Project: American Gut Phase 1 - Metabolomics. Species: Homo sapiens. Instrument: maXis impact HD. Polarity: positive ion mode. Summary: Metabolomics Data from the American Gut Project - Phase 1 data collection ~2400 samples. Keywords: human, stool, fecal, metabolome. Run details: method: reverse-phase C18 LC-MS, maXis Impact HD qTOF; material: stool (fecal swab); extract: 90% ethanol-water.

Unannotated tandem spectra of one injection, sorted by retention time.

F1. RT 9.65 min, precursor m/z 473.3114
++++, >60%: m/z 471.3292
++, 5-25%: m/z 435.3501 / 188.0788 / 90.9758 / 471.1004 / 274.9234 / 165.1668 / 294.9977 / 431.3525 / 471.1901 / 138.9109 / 470.3298 / 208.8860 / 307.1027

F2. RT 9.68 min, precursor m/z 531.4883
++++, >60%: m/z 531.4891
++, 5-25%: m/z 529.3230 / 529.3762 / 313.2564 / 252.2630 / 149.0651 / 404.9743 / 90.9743 / 226.8900 / 257.0943
+, <5%: m/z 361.2172 / 284.0145 / 484.8950 / 186.9377

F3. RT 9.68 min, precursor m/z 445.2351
++++, >60%: m/z 445.2401
+++, 25-60%: m/z 443.3308
++, 5-25%: m/z 341.1847 / 411.3238 / 429.0823 / 399.2307 / 90.9758
+, <5%: m/z 429.2123 / 443.2837 / 387.2068 / 428.3605 / 284.1143 / 326.0236 / 159.9664

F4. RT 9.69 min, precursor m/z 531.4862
++++, >60%: m/z 531.4901
++, 5-25%: m/z 528.9891 / 529.4039 / 221.1122 / 184.8868 / 116.0796
+, <5%: m/z 336.8002 / 172.0376 / 229.2008 / 364.1678 / 529.3509 / 528.3630 / 472.3357 / 263.2326

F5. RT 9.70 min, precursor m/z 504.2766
++++, >60%: m/z 502.3412 / 254.2444 / 501.3387 / 253.2599 / 96.9214 / 287.1640 / 282.2804 / 353.2214 / 401.4062 / 481.3522
+++, 25-60%: m/z 279.1717 / 502.2840 / 312.9653 / 363.8221

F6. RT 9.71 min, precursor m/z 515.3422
++++, >60%: m/z 512.5171
+++, 25-60%: m/z 222.1463 / 513.3810
++, 5-25%: m/z 371.2805 / 279.1408 / 432.0002 / 191.0607 / 162.9831 / 219.0158 / 311.3039 / 332.9812 / 140.0713 / 475.0155 / 90.9748

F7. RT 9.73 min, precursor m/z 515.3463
++++, >60%: m/z 284.2630 / 438.4494 / 79.0215 / 391.1561 / 327.1960 / 132.0552 / 143.0878 / 454.1904 / 194.0522 / 449.2597 / 369.2221 / 284.2984 / 497.2997
+++, 25-60%: m/z 349.1360

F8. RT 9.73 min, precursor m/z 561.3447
++++, >60%: m/z 559.3842
+++, 25-60%: m/z 559.5186
++, 5-25%: m/z 282.2828 / 219.1306 / 235.1339 / 242.0760 / 206.1361 / 559.2949 / 277.2038 / 282.2440 / 515.3123 / 84.0426 / 278.2131 / 226.9557

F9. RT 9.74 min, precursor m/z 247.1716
++++, >60%: m/z 124.0872
+++, 25-60%: m/z 247.1681
++, 5-25%: m/z 206.1500 / 230.1423
+, <5%: m/z 165.1145

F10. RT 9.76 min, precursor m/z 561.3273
++++, >60%: m/z 559.3780 / 561.3284
++, 5-25%: m/z 559.5153 / 310.3118 / 281.3017 / 515.3174 / 311.3138 / 519.2726 / 523.2557 / 516.2927 / 558.2965
+, <5%: m/z 266.8544 / 348.9871 / 365.7197

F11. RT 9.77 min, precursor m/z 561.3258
++++, >60%: m/z 561.3246 / 559.3821
+++, 25-60%: m/z 559.5189
++, 5-25%: m/z 515.3181 / 309.3261
+, <5%: m/z 281.2907 / 558.3598 / 524.9857 / 358.9388 / 397.1984 / 516.3015 / 529.1386 / 559.7062 / 393.0639

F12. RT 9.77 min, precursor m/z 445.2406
++++, >60%: m/z 445.2387
+++, 25-60%: m/z 443.3362
++, 5-25%: m/z 399.2360 / 400.2377 / 341.1888 / 403.9165 / 443.2612
+, <5%: m/z 107.9676 / 378.3292 / 311.9706 / 195.0966 / 317.1052 / 443.1168
